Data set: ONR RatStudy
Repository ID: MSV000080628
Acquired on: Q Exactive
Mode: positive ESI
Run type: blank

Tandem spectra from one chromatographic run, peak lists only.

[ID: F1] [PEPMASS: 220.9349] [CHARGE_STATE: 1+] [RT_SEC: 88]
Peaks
57.0705,3 / 58.0657,12 / 84.9597,2 / 90.9767,100 / 111.0807,3
119.0492,14 / 137.0964,3 / 163.0388,3 / 165.0904,3 / 174.9849,6
175.1484,2 / 178.1226,11 / 193.1589,3 / 196.9399,6 / 198.0011,2
$$$$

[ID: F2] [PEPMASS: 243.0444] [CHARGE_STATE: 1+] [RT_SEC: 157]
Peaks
56.9653,3 / 75.9119,3 / 105.0337,5 / 162.8454,3 / 179.0015,25
197.0122,100 / 198.0160,5 / 215.0228,32 / 220.0275,5 / 220.9927,5
$$$$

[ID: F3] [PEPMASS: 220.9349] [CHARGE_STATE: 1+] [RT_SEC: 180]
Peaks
57.0704,2 / 58.0657,7 / 84.9598,3 / 87.0441,4 / 90.9767,100
111.0803,3 / 119.0492,9 / 163.0385,2 / 174.9853,11 / 175.1486,2
178.1224,4 / 197.0125,2 / 197.9999,3
$$$$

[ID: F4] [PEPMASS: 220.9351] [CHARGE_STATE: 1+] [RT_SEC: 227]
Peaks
57.0705,3 / 58.0656,9 / 59.0496,3 / 84.9599,3 / 87.0442,3
90.9767,100 / 111.0807,3 / 119.0493,6 / 174.9851,7 / 178.1226,9
198.0013,4
$$$$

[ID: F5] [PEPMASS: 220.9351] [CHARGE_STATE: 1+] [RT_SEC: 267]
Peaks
58.0657,3 / 83.0858,2 / 84.9598,2 / 87.0442,7 / 90.9768,100
119.0496,5 / 163.0393,3 / 174.9848,3 / 178.1227,6
$$$$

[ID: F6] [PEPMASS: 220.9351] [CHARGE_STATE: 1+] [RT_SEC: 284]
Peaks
58.0656,2 / 59.0496,3 / 87.0442,4 / 90.9768,100 / 119.0492,3
157.9739,2 / 163.0392,3 / 174.9855,2 / 178.1229,3
$$$$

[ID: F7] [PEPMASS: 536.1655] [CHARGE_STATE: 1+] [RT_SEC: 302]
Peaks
73.0470,9 / 91.0576,16 / 149.0444,14 / 167.0561,30 / 191.0475,7
239.0926,10 / 244.1767,6 / 264.9251,8 / 281.0518,14 / 281.2945,11
282.2791,35 / 299.0614,100 / 300.0618,34 / 322.0124,8 / 323.1620,11
379.6962,7
$$$$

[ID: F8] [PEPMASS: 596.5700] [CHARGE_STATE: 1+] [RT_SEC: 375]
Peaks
221.2418,7 / 281.2950,13 / 282.2784,100 / 295.2753,34 / 296.2581,64
296.2910,11 / 297.2603,7 / 299.3037,26 / 311.3136,9 / 313.2857,8
376.2863,6 / 377.8212,6 / 398.8305,7 / 453.1154,6 / 551.5132,36
552.5204,12
$$$$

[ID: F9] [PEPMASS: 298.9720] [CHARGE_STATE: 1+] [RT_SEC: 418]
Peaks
87.9771,9 / 89.0598,5 / 90.9767,44 / 104.0082,6 / 133.0859,4
135.0030,3 / 162.9980,100 / 164.0013,4 / 184.8892,13 / 190.0200,6
230.9854,8 / 283.1761,3
$$$$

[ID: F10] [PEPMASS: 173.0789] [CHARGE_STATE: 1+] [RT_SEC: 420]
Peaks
59.0611,3 / 60.0450,3 / 70.0405,2 / 72.0448,2 / 113.0346,2
113.0712,3 / 114.0552,2 / 114.0915,3 / 130.0612,100 / 131.0660,5
131.0815,9 / 173.0788,37
$$$$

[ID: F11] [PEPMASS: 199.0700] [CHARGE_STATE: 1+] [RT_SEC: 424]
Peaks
59.0609,3 / 62.9822,3 / 74.0967,9 / 90.9767,100 / 100.0756,4
111.0917,3 / 115.9646,4 / 117.0216,3 / 117.9595,3 / 139.0867,4
158.1540,9 / 182.0477,9
$$$$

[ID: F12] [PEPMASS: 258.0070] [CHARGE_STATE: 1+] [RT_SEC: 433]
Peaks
80.9480,10 / 87.9771,100 / 90.9767,16 / 104.0083,77 / 105.0036,8
120.9872,5 / 122.9827,4 / 147.0140,17 / 148.0092,2 / 155.9643,3
190.0200,21
$$$$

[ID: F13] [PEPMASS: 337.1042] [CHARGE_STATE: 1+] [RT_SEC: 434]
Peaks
59.0611,3 / 59.9854,3 / 64.9779,19 / 81.9438,3 / 90.9767,100
102.8489,4 / 132.9874,7 / 158.9643,62 / 184.8892,6 / 226.9520,35
250.7259,5 / 268.9982,5 / 296.1499,9 / 337.1034,43
$$$$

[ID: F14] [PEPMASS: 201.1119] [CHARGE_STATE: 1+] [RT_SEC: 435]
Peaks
90.9767,100 / 160.0869,3 / 161.0690,4 / 184.0455,5 / 201.1140,27
$$$$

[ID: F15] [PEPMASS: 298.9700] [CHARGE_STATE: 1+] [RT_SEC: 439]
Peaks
87.9771,8 / 89.0598,3 / 90.9767,40 / 95.0104,3 / 104.0082,6
133.0862,3 / 135.0031,3 / 162.9979,100 / 164.0013,4 / 184.8892,11
190.0199,5 / 230.9856,7
$$$$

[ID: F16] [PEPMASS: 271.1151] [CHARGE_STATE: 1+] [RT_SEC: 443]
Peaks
64.9777,2 / 90.9767,8 / 124.0871,2 / 133.9824,1 / 135.0029,45
136.0062,2 / 148.0867,5 / 149.0712,2 / 162.9980,23 / 184.8889,5
189.1133,2 / 190.0977,2 / 213.1128,2 / 225.1099,2 / 230.0906,1
230.1403,36 / 231.1236,16 / 271.1150,100
$$$$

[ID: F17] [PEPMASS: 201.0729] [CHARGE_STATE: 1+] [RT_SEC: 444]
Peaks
59.0608,3 / 90.9767,100 / 160.0874,2 / 161.0687,6 / 184.0444,7
201.0729,21
$$$$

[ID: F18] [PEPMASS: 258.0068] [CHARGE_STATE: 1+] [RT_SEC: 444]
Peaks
80.9482,10 / 87.9771,100 / 90.9768,16 / 104.0083,77 / 105.0034,8
120.9873,6 / 122.9827,2 / 147.0139,15 / 148.0093,5 / 155.9642,4
190.0199,28
$$$$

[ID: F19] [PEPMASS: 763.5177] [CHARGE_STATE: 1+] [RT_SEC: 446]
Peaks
59.0609,38 / 60.0449,10 / 101.0710,100 / 102.0741,3
$$$$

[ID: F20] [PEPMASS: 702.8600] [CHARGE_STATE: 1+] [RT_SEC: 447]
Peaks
64.9086,2 / 64.9779,2 / 73.0286,5 / 90.9767,51 / 127.8339,2
158.9643,59 / 226.9517,100 / 227.9550,3 / 298.9747,3 / 343.3917,3
362.9270,12 / 469.3961,2
$$$$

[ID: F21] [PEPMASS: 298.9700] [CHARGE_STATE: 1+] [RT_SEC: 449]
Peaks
87.9771,7 / 89.0600,4 / 90.9767,39 / 95.0104,3 / 104.0084,5
135.0032,4 / 162.9979,100 / 164.0012,5 / 184.8889,12 / 190.0203,4
230.9854,8
$$$$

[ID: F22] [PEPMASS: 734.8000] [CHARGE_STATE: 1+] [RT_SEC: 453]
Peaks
51.0269,4 / 52.9787,5 / 64.9777,5 / 90.9767,58 / 91.9244,6
158.9646,60 / 184.0028,6 / 207.8441,5 / 226.9517,100 / 257.0722,5
362.9272,11 / 417.4653,5 / 490.4709,6
$$$$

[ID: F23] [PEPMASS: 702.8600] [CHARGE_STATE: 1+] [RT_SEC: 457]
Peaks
73.0290,3 / 90.9767,49 / 158.9642,54 / 162.9971,2 / 226.9516,100
294.9407,2 / 356.2559,2 / 362.9255,17
$$$$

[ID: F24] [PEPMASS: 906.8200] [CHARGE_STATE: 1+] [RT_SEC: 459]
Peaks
90.9768,38 / 127.8793,5 / 130.0503,5 / 133.8845,5 / 158.9646,44
226.9520,100 / 237.2005,5 / 311.7139,5 / 334.2017,6 / 362.9255,12
390.8028,5 / 430.9123,7 / 484.1457,6 / 885.3425,7 / 901.7448,6
$$$$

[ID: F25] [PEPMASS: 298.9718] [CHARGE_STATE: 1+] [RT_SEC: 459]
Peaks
87.9771,8 / 89.0598,6 / 90.9767,41 / 95.0103,3 / 104.0083,5
133.0862,3 / 135.0025,5 / 162.9979,100 / 164.0013,4 / 184.8891,18
185.8889,2 / 190.0201,4 / 230.9852,7
$$$$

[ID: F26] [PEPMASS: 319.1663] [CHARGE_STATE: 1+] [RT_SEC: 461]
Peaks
80.9481,1 / 82.9450,3 / 90.9767,10 / 182.8943,2 / 184.8890,10
213.1139,2 / 221.9193,1 / 237.1140,1 / 249.9153,1 / 252.8770,1
278.1411,2 / 319.1663,100
$$$$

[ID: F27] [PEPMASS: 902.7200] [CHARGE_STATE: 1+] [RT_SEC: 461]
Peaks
62.9330,3 / 64.9779,5 / 90.9767,97 / 133.1007,4 / 158.9644,81
226.9517,100
$$$$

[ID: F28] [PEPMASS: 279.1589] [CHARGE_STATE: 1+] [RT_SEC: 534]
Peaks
57.0704,27 / 58.0737,2 / 80.9480,4 / 84.9597,3 / 90.9768,2
113.1211,2 / 124.0869,3 / 145.1252,2 / 149.0234,100 / 150.0269,11
156.0114,3 / 183.9109,3 / 200.9187,10 / 204.0438,9 / 213.9227,17
228.9146,3 / 237.9082,5 / 256.9079,8
$$$$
